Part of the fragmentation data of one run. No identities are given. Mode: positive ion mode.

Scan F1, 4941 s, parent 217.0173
above 30% of base peak: m/z 157.120, 158.134
10-30%: m/z 173.202, 175.152, 176.095
below 10%: m/z 58.046, 114.061, 115.101, 130.134, 133.150, 147.098, 161.129, 185.155, 208.245

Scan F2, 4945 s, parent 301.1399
above 30% of base peak: m/z 241.180, 244.127, 283.302, 284.177
10-30%: m/z 127.088, 137.114, 179.109, 202.197, 217.195, 243.144, 245.176, 259.185, 265.208
below 10%: m/z 206.116

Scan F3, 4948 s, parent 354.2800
above 30% of base peak: m/z 103.065, 118.112, 175.061, 337.238
below 10%: m/z 267.030, 294.317, 296.195

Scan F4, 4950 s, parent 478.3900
above 30% of base peak: m/z 322.913, 360.837, 419.851
10-30%: m/z 304.904
below 10%: m/z 107.966, 166.042, 167.992, 218.092, 256.955, 263.902, 278.110, 418.854, 437.857, 478.385

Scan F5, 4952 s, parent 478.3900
above 30% of base peak: m/z 393.090, 418.282, 419.192, 420.050, 460.346, 461.287
10-30%: m/z 391.238, 393.836, 397.287, 420.953, 435.311, 436.266, 443.298, 470.054

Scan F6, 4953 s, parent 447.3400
above 30% of base peak: m/z 149.023
below 10%: m/z 168.987, 181.926, 210.755, 334.664, 361.022

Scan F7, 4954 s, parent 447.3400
above 30% of base peak: m/z 141.084, 289.164, 307.237, 431.047
10-30%: m/z 85.081, 99.066
below 10%: m/z 83.065, 149.075, 167.024, 289.804, 363.075, 387.226, 389.126, 428.902

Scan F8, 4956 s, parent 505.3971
above 30% of base peak: m/z 445.329, 447.161, 487.418, 496.950
10-30%: m/z 281.038, 283.100, 284.949, 357.311, 417.288, 420.105, 420.921, 431.280, 488.385
below 10%: m/z 469.294

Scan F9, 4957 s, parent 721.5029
above 30% of base peak: m/z 595.477, 661.490, 703.201, 703.883, 704.665
10-30%: m/z 465.078, 605.728, 636.225, 637.074, 660.748, 662.919, 677.294, 686.612, 705.790

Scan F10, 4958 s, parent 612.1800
above 30% of base peak: m/z 355.069, 356.069, 357.066
10-30%: m/z 149.044, 221.084, 239.094, 285.008, 287.005, 299.060, 301.058, 417.032
below 10%: m/z 223.080, 402.981, 420.993

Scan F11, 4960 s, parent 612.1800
above 30% of base peak: m/z 355.038, 356.117, 357.055
10-30%: m/z 579.248, 594.509, 595.406
below 10%: m/z 221.055, 280.981, 283.230, 371.281, 373.073, 527.148, 555.468, 593.580

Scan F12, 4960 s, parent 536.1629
above 30% of base peak: m/z 149.044, 281.050, 299.061, 415.035
10-30%: m/z 167.055, 221.084, 344.975, 359.027, 417.856, 476.869
below 10%: m/z 223.063, 239.094, 320.919, 341.017

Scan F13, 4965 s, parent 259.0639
above 30% of base peak: m/z 162.069, 185.115, 198.254, 199.145, 241.169
10-30%: m/z 200.020, 202.211, 217.127, 229.125, 240.260
below 10%: m/z 129.095, 163.103, 203.179, 230.087

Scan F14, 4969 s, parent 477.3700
above 30% of base peak: m/z 417.230, 419.335, 459.373, 460.320
10-30%: m/z 371.211, 391.995, 418.185, 421.412, 431.494, 435.293, 442.099, 469.084
below 10%: m/z 393.359, 441.104

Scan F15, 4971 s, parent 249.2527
above 30% of base peak: m/z 118.122, 132.138
below 10%: m/z 192.138, 232.169

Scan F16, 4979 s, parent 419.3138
above 30% of base peak: m/z 127.121, 275.117, 293.201
10-30%: m/z 85.094, 149.025, 359.159, 401.430
below 10%: m/z 275.992, 334.129, 345.301, 361.214, 375.372, 383.400, 402.361

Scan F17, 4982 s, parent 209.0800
above 30% of base peak: m/z 149.034, 167.047, 191.060
10-30%: m/z 152.077
below 10%: m/z 110.140, 124.094, 127.163, 149.929, 151.169, 152.998, 163.150, 166.138, 168.129, 182.187

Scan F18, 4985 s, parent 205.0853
above 30% of base peak: m/z 149.155, 163.173
10-30%: m/z 104.061, 104.962, 144.878, 147.120, 164.058, 187.217
below 10%: m/z 110.990, 162.113, 189.089, 190.110

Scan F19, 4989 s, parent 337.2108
above 30% of base peak: m/z 277.226, 319.347
10-30%: m/z 179.000, 237.267, 279.277, 301.124, 320.213
below 10%: m/z 207.206, 235.116, 249.259, 251.789, 252.971, 295.186, 309.254

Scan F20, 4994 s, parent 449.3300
above 30% of base peak: m/z 391.049, 431.400, 432.391
10-30%: m/z 141.154, 290.195, 291.237, 309.193, 364.167, 365.105, 389.333, 392.357, 403.461, 405.463, 433.202

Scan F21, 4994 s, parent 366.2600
above 30% of base peak: m/z 154.119, 237.010, 268.299
10-30%: m/z 112.966, 159.196, 186.182, 200.010, 215.764, 264.801

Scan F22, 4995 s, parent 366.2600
above 30% of base peak: m/z 306.380, 309.155, 348.316, 349.235
10-30%: m/z 132.174, 246.259, 281.106, 307.329, 308.215, 322.322, 330.339, 331.304, 338.167, 350.131

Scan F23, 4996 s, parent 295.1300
above 30% of base peak: m/z 196.174, 238.216, 277.249, 278.300
10-30%: m/z 180.176, 235.168, 237.131
below 10%: m/z 138.151, 179.113, 183.172, 195.198, 198.158, 220.227, 253.144

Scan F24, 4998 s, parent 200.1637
above 30% of base peak: m/z 139.123, 140.126
below 10%: m/z 97.076, 106.902, 116.106, 124.915, 157.978, 172.943, 182.093, 182.878

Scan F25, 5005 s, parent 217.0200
above 30% of base peak: m/z 157.092, 157.970, 175.972, 199.136
10-30%: m/z 155.143, 156.153, 174.945
below 10%: m/z 115.028, 119.052, 130.161, 158.833, 181.143, 193.973, 200.126

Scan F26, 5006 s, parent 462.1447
above 30% of base peak: m/z 445.200
below 10%: m/z 141.164, 177.989, 290.181, 304.217, 307.229, 377.082, 401.335, 402.476, 404.309, 426.448, 443.483, 446.040, 453.879

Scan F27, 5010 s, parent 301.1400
above 30% of base peak: m/z 244.194, 245.211, 283.235, 284.239
10-30%: m/z 123.035, 139.082, 181.140, 189.109, 229.264, 253.313, 255.236, 265.267, 273.336, 282.292

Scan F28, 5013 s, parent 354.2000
above 30% of base peak: m/z 103.057, 118.105, 175.086, 337.271
below 10%: m/z 119.084, 269.111, 294.275, 296.227, 318.308, 335.373

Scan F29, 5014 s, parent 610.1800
above 30% of base peak: m/z 149.044, 221.084, 239.094, 285.009, 296.330, 297.334, 299.061, 352.392, 353.396, 355.069, 591.661
10-30%: m/z 281.050, 400.983, 418.993

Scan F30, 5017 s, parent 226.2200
above 30% of base peak: m/z 166.115, 167.136, 208.219, 209.213
10-30%: m/z 126.121, 153.192, 168.079, 182.227, 183.197, 184.181, 185.029
below 10%: m/z 124.162, 141.172, 151.076

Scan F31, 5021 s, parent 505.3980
above 30% of base peak: m/z 420.076, 447.233, 487.474, 497.221
10-30%: m/z 281.151, 283.129, 363.080, 417.130, 421.214, 445.355, 446.473, 448.185, 462.338, 488.372

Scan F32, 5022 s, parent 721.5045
above 30% of base peak: m/z 595.353, 636.277, 703.448, 704.476
10-30%: m/z 586.580, 596.586, 637.209, 659.783, 660.890, 661.665, 663.528, 678.753, 686.606, 705.480

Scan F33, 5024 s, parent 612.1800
above 30% of base peak: m/z 355.069, 356.069, 357.067
10-30%: m/z 149.045, 221.084, 223.080, 239.095, 285.009, 287.006, 299.061, 301.059, 417.033
below 10%: m/z 402.981, 420.992

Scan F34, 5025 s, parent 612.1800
above 30% of base peak: m/z 355.082, 356.116, 357.094
10-30%: m/z 595.473
below 10%: m/z 221.130, 281.114, 283.134, 371.206, 373.218, 527.482, 552.412, 579.246, 593.559, 594.509

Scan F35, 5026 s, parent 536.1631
above 30% of base peak: m/z 149.044, 281.050, 299.061, 415.035
10-30%: m/z 167.055, 223.063, 344.976, 359.027, 417.856, 476.869
below 10%: m/z 221.084, 239.094, 320.918, 341.017

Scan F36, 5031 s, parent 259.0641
above 30% of base peak: m/z 162.130, 185.155, 199.236, 217.157, 241.203
10-30%: m/z 200.238, 202.187, 203.192, 229.186, 242.305
below 10%: m/z 162.824, 177.058, 216.228, 231.278

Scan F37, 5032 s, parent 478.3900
above 30% of base peak: m/z 360.838, 419.852
10-30%: m/z 263.901, 304.903, 322.914
below 10%: m/z 107.967, 139.847, 167.993, 179.036, 281.912, 320.810, 418.855, 432.469, 437.861

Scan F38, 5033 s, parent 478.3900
above 30% of base peak: m/z 393.234, 418.003, 418.957, 420.172, 460.341, 461.307
10-30%: m/z 335.144, 361.113, 378.286, 394.254, 415.414, 421.178, 434.332, 470.074

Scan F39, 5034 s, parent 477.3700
above 30% of base peak: m/z 417.452, 459.464, 460.366
10-30%: m/z 391.689, 393.150, 403.444, 404.318, 418.347, 419.427, 420.504, 433.260, 435.231, 461.270, 469.042

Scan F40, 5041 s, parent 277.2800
above 30% of base peak: m/z 132.150, 146.172
10-30%: m/z 259.205
below 10%: m/z 151.171, 193.068, 217.200, 218.273, 219.167, 220.247, 221.168, 235.291, 260.171

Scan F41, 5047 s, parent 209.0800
above 30% of base peak: m/z 149.014, 166.911, 191.079
10-30%: m/z 152.140
below 10%: m/z 111.140, 121.116, 123.098, 138.107, 151.086, 163.065, 165.142, 181.154, 182.093, 192.064

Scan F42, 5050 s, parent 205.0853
above 30% of base peak: m/z 149.156, 163.026, 163.994, 188.111
10-30%: m/z 104.093, 139.087, 145.185, 146.980, 161.083, 176.823, 187.162
below 10%: m/z 80.989, 121.080, 136.892

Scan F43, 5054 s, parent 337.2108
above 30% of base peak: m/z 319.336
10-30%: m/z 179.086, 255.125, 275.233, 277.283, 279.170, 280.250, 291.320, 295.248, 320.227
below 10%: m/z 237.246, 263.270, 301.168, 309.186

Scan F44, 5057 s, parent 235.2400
above 30% of base peak: m/z 118.127
10-30%: m/z 138.081, 178.179
below 10%: m/z 118.933, 132.081, 136.120, 165.151, 175.043, 178.985, 192.111, 193.061, 217.143, 218.207

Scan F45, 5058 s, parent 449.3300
above 30% of base peak: m/z 111.115, 138.001, 195.026, 265.154, 329.260, 377.163

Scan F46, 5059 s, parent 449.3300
above 30% of base peak: m/z 389.237, 431.478
10-30%: m/z 141.133, 290.212, 291.210, 308.264, 309.266, 335.273, 364.148, 365.244, 367.177, 391.238, 392.341, 433.245

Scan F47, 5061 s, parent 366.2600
above 30% of base peak: m/z 306.105, 348.253, 349.191
10-30%: m/z 152.149, 154.058, 238.127, 267.102, 268.304, 278.274, 281.062, 307.080, 308.108, 309.087, 351.281

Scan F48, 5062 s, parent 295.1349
above 30% of base peak: m/z 235.153, 238.189, 277.215, 278.287
10-30%: m/z 140.128, 181.128, 196.189, 198.198, 237.222
below 10%: m/z 138.129, 149.145, 182.166, 236.295, 252.122

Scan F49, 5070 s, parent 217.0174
above 30% of base peak: m/z 157.104, 157.966, 199.220
10-30%: m/z 155.108, 176.010, 200.175
below 10%: m/z 104.127, 112.139, 125.009, 129.072, 135.166, 156.085, 174.211, 175.128

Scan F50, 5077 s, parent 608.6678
above 30% of base peak: m/z 590.803, 591.766
10-30%: m/z 296.342
below 10%: m/z 552.541

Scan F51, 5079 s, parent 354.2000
above 30% of base peak: m/z 103.046, 118.106, 175.092, 337.256
below 10%: m/z 119.047, 294.139, 295.334, 296.321, 336.328

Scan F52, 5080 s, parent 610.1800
above 30% of base peak: m/z 149.044, 221.084, 285.009, 296.330, 297.334, 299.061, 353.396, 355.069, 591.661
10-30%: m/z 167.055, 239.094, 281.050, 352.393, 400.983

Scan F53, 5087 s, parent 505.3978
above 30% of base peak: m/z 283.181, 445.292, 447.324, 469.408, 487.459, 488.388, 496.973
10-30%: m/z 281.092, 343.173, 417.227, 420.232, 446.328, 463.240, 470.341

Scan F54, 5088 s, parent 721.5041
above 30% of base peak: m/z 595.525, 636.132, 661.332, 663.224, 703.206, 704.040
10-30%: m/z 573.522, 575.592, 623.744, 662.088, 677.853, 686.477, 704.888, 705.793

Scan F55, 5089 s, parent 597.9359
above 30% of base peak: m/z 513.294, 537.848, 579.512, 580.516, 581.429
10-30%: m/z 539.550, 540.345, 553.535, 555.468, 561.663, 563.065
below 10%: m/z 327.388, 541.476, 568.473

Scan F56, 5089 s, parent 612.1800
above 30% of base peak: m/z 355.069, 356.069, 357.066
10-30%: m/z 149.045, 221.084, 223.080, 239.094, 285.009, 286.009, 287.006, 299.061, 301.058, 402.980, 417.033

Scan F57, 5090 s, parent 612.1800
above 30% of base peak: m/z 355.112, 356.142, 357.122
below 10%: m/z 221.176, 281.211, 283.225, 373.148, 527.192, 552.273, 554.331, 579.069, 593.612, 594.728, 595.505

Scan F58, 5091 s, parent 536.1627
above 30% of base peak: m/z 149.044, 281.050, 299.061, 415.035
10-30%: m/z 167.055, 223.063, 344.975, 359.027, 417.856, 476.869
below 10%: m/z 221.084, 239.094, 320.918, 341.016

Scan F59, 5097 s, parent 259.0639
above 30% of base peak: m/z 162.099, 185.193, 199.225, 229.206, 241.228
10-30%: m/z 213.267, 217.134, 227.080, 242.105
below 10%: m/z 201.178, 203.252, 215.172, 224.226, 231.174

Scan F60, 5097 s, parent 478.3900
above 30% of base peak: m/z 322.914, 360.838, 419.851
10-30%: m/z 281.910, 304.904, 418.855
below 10%: m/z 106.898, 139.967, 167.994, 179.035, 263.899, 280.308, 324.886, 378.846

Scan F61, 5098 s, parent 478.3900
above 30% of base peak: m/z 393.118, 418.324, 419.439, 460.282, 461.324
10-30%: m/z 360.808, 380.079, 393.891, 420.388, 421.235, 434.361, 442.484, 443.294, 469.794

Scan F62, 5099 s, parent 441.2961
above 30% of base peak: m/z 315.270, 357.230, 381.257, 423.315
10-30%: m/z 185.216, 301.262, 313.355, 382.068, 383.278, 399.432, 424.504
below 10%: m/z 283.313, 356.111, 405.382

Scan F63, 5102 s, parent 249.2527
above 30% of base peak: m/z 118.122, 132.138
below 10%: m/z 192.138, 232.169

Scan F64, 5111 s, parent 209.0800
above 30% of base peak: m/z 149.029, 167.147, 191.074
10-30%: m/z 152.177
below 10%: m/z 97.113, 109.043, 110.134, 123.154, 135.145, 149.910, 151.154, 153.062, 163.133, 168.009

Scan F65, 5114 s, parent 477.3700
above 30% of base peak: m/z 393.218, 459.311, 460.317
10-30%: m/z 392.135, 417.189, 418.273, 419.153, 420.337, 433.214, 435.444, 441.347, 442.366, 443.253, 468.432

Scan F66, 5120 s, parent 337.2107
above 30% of base peak: m/z 277.166, 319.346, 320.315
10-30%: m/z 179.052, 223.167, 251.308, 265.303, 278.148, 279.216, 291.297, 295.343, 309.334
below 10%: m/z 252.186, 253.099

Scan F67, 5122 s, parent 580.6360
above 30% of base peak: m/z 562.692, 563.649
10-30%: m/z 268.296, 520.328, 521.372, 522.727
below 10%: m/z 301.213, 302.186, 495.121, 496.116, 504.439, 537.453, 564.569, 571.706

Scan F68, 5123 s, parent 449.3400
above 30% of base peak: m/z 106.966, 130.940, 134.033, 148.833, 149.174, 155.106, 159.082, 179.024, 271.035, 278.981, 288.331, 337.232, 422.910, 426.046

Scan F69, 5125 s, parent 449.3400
above 30% of base peak: m/z 389.427, 431.402, 432.314, 433.263
10-30%: m/z 141.156, 290.275, 291.241, 364.163, 365.209, 391.436, 407.223
below 10%: m/z 179.177, 309.308, 378.094

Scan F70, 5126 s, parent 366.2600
above 30% of base peak: m/z 154.126, 306.137, 348.276, 349.327
10-30%: m/z 278.292, 294.361, 307.183, 308.144, 309.128, 324.377, 330.323, 338.250
below 10%: m/z 281.988, 322.264

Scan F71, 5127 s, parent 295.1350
above 30% of base peak: m/z 238.295, 277.242, 278.330
10-30%: m/z 140.138, 180.163, 181.177, 196.248, 235.246, 237.238
below 10%: m/z 141.183, 162.998, 183.200, 220.187, 253.310

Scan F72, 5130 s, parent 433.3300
above 30% of base peak: m/z 98.984
10-30%: m/z 208.952, 210.950
below 10%: m/z 115.082, 149.023, 154.120, 156.029, 186.995, 227.039, 292.219, 315.065, 352.699, 375.864, 414.885

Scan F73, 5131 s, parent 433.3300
above 30% of base peak: m/z 275.130, 289.159, 320.906, 322.939, 415.361, 416.400
10-30%: m/z 85.095, 127.158, 141.102, 293.170, 319.091, 345.047, 373.258, 375.191

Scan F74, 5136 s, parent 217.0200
above 30% of base peak: m/z 157.148, 176.011, 199.009
10-30%: m/z 155.069, 156.182, 158.013, 173.034, 175.061
below 10%: m/z 128.937, 131.100, 159.077, 185.077, 198.206, 200.157

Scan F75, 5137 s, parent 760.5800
above 30% of base peak: m/z 183.968
10-30%: m/z 281.101, 431.131, 505.242, 675.561, 742.925, 743.736
below 10%: m/z 282.113, 283.142, 430.193, 503.376, 504.525, 547.363, 741.891

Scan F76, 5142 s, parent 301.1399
above 30% of base peak: m/z 240.266, 245.150, 283.203, 284.147
10-30%: m/z 177.103, 184.881, 213.155, 229.099, 241.205, 244.071, 255.188, 265.229, 266.131
below 10%: m/z 243.055

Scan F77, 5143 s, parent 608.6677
above 30% of base peak: m/z 590.804, 591.730
10-30%: m/z 552.429
below 10%: m/z 353.432, 548.548

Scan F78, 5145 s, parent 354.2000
above 30% of base peak: m/z 103.072, 118.123, 175.083, 337.245
below 10%: m/z 119.108, 294.331, 296.263, 318.252, 336.381

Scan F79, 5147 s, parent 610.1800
above 30% of base peak: m/z 355.069
10-30%: m/z 149.045, 221.084, 239.094, 281.050, 285.009, 299.061, 400.984
below 10%: m/z 167.055, 297.333, 344.975, 415.035, 418.994, 591.663

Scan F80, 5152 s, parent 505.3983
above 30% of base peak: m/z 420.266, 447.404, 487.460, 488.545, 496.935
10-30%: m/z 281.246, 283.151, 420.990, 441.889, 443.791, 444.877, 446.489, 463.105, 470.229

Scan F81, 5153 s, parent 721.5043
above 30% of base peak: m/z 595.411, 636.186, 703.700
10-30%: m/z 184.129, 465.523, 575.520, 596.415, 637.172, 661.428, 662.161, 663.148, 685.471, 702.944, 704.787

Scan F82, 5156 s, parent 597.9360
above 30% of base peak: m/z 513.310, 540.498, 579.569, 580.544, 581.510
10-30%: m/z 371.924, 451.483, 498.403, 537.483, 538.257, 539.186, 553.711, 554.372, 556.560

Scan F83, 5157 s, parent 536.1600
above 30% of base peak: m/z 149.044, 281.050, 299.061, 415.035, 476.869
10-30%: m/z 167.055, 344.976, 359.027, 417.855, 503.106
below 10%: m/z 221.084, 223.063, 239.094, 341.017

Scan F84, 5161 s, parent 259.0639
above 30% of base peak: m/z 162.055, 185.194, 202.215, 217.128, 241.147
10-30%: m/z 200.105, 203.158, 229.223, 231.231, 242.096
below 10%: m/z 162.868, 172.004, 189.209, 240.268

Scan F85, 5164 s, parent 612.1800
above 30% of base peak: m/z 221.084, 355.069, 356.070, 357.066
10-30%: m/z 149.044, 239.095, 281.050, 285.009, 286.009, 287.005, 299.061, 301.057, 402.982, 417.035

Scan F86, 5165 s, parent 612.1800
above 30% of base peak: m/z 355.115, 356.096, 357.096
below 10%: m/z 221.036, 281.070, 283.085, 358.114, 373.216, 527.001, 552.278, 579.174, 593.660, 594.734, 595.479

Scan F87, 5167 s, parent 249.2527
above 30% of base peak: m/z 118.122, 132.138
below 10%: m/z 192.138, 232.169

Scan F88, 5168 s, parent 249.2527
above 30% of base peak: m/z 118.143, 132.091
below 10%: m/z 192.176, 231.188

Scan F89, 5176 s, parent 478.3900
above 30% of base peak: m/z 322.914, 360.837, 419.851
10-30%: m/z 304.903
below 10%: m/z 106.912, 107.967, 132.005, 167.993, 179.034, 263.901, 307.724, 380.273, 418.853, 437.862

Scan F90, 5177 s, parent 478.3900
above 30% of base peak: m/z 393.286, 418.347, 420.200, 460.355, 461.351
10-30%: m/z 179.173, 415.374, 419.164, 421.280, 435.340, 442.222, 443.137, 462.332, 470.258

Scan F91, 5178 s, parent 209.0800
above 30% of base peak: m/z 149.008, 166.992, 191.000
10-30%: m/z 152.102
below 10%: m/z 112.124, 112.999, 123.134, 138.143, 151.164, 163.165, 164.018, 173.198, 192.136

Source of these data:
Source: Homo sapiens
Mass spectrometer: LTQ Orbitrap Velos
Run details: material: primary human airway epithelial cells; treatment: mock infection; time: 12 h; method: lipidomics, positive mode, LTQ Orbitrap Velos, HSS T3 column; extract: MPLEx chloroform/methanol, organic phase
Title: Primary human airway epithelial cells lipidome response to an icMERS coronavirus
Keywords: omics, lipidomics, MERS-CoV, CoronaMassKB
